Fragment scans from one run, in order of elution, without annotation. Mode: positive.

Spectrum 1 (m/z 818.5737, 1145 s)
124.9978 = 5
184.0706 = 100
185.0748 = 8
265.2466 = 4
352.2773 = 3
630.5447 = 5
631.5538 = 10
632.5598 = 9
633.5713 = 23
634.5747 = 10

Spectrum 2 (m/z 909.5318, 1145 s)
184.0687 = 20
283.0139 = 100
284.0200 = 10
286.9846 = 16
627.5082 = 15
627.5408 = 11
629.5440 = 10
649.5037 = 14
650.5093 = 9
909.5281 = 16

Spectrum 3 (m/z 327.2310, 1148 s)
107.0866 = 19
130.1253 = 13
202.7720 = 14
215.8933 = 12
218.8916 = 11
256.2660 = 15
284.2979 = 15
298.1169 = 13
325.2197 = 15
327.2299 = 100

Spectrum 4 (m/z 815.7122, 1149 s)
184.0761 = 100
185.0802 = 8
208.0022 = 25
605.5608 = 8
627.5395 = 5
629.5577 = 14
630.5636 = 5
631.5721 = 13
633.5901 = 13
634.5952 = 5

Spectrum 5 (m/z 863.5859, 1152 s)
109.1078 = 16
149.1344 = 11
184.0784 = 17
208.0027 = 17
283.0244 = 40
601.5322 = 12
603.5497 = 100
604.5582 = 32
605.5630 = 63
606.5677 = 26

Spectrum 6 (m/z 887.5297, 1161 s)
184.0655 = 18
203.1698 = 21
283.0097 = 54
284.0091 = 16
341.2914 = 92
342.2919 = 18
605.5316 = 21
627.5123 = 100
628.5128 = 33
629.5256 = 33

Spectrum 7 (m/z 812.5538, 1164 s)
184.0758 = 100
185.0850 = 7
208.0001 = 31
337.2786 = 13
341.3091 = 9
606.5601 = 8
627.5503 = 15
629.5550 = 28
630.5621 = 7
631.5760 = 18

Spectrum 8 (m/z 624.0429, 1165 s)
331.9580 = 4
393.9762 = 5
415.9796 = 4
455.9948 = 3
476.0030 = 3
477.9961 = 7
540.0126 = 15
558.0231 = 6
622.0386 = 100
624.0434 = 3

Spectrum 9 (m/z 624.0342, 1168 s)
393.9662 = 5
455.9856 = 3
475.9945 = 4
477.9883 = 5
540.0042 = 17
558.0180 = 5
622.0298 = 100

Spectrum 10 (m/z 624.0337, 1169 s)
393.9698 = 3
455.9850 = 3
475.9921 = 4
477.9883 = 5
540.0045 = 12
558.0179 = 7
622.0289 = 100
624.0282 = 3

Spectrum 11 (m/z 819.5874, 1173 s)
121.1032 = 15
184.0729 = 100
204.0839 = 13
265.2545 = 16
339.2899 = 13
605.5433 = 14
631.5598 = 54
632.5669 = 29
633.5801 = 72
634.5820 = 36

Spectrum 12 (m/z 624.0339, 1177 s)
393.9681 = 4
415.9675 = 4
475.9919 = 5
477.9889 = 9
540.0057 = 17
558.0151 = 7
622.0293 = 100
624.0353 = 4

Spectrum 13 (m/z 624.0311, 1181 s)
393.9708 = 3
415.9714 = 3
455.9846 = 4
475.9929 = 5
477.9883 = 5
540.0049 = 13
558.0131 = 5
622.0285 = 100

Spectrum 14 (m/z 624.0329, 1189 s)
393.9709 = 3
455.9861 = 4
475.9936 = 4
477.9882 = 8
540.0063 = 15
558.0167 = 5
622.0295 = 100
624.0311 = 3

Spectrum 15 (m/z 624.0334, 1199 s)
393.9703 = 4
475.9931 = 4
477.9885 = 4
540.0057 = 13
558.0157 = 4
622.0292 = 100

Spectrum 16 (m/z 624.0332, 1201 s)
393.9702 = 4
415.9729 = 3
455.9873 = 3
475.9953 = 3
477.9897 = 6
540.0070 = 13
558.0157 = 5
622.0303 = 100

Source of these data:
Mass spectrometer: maXis
Method: aqueous extract, maXis
Run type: blank
Project: Human dataset
Keywords: Human, Gastrointestinal tract
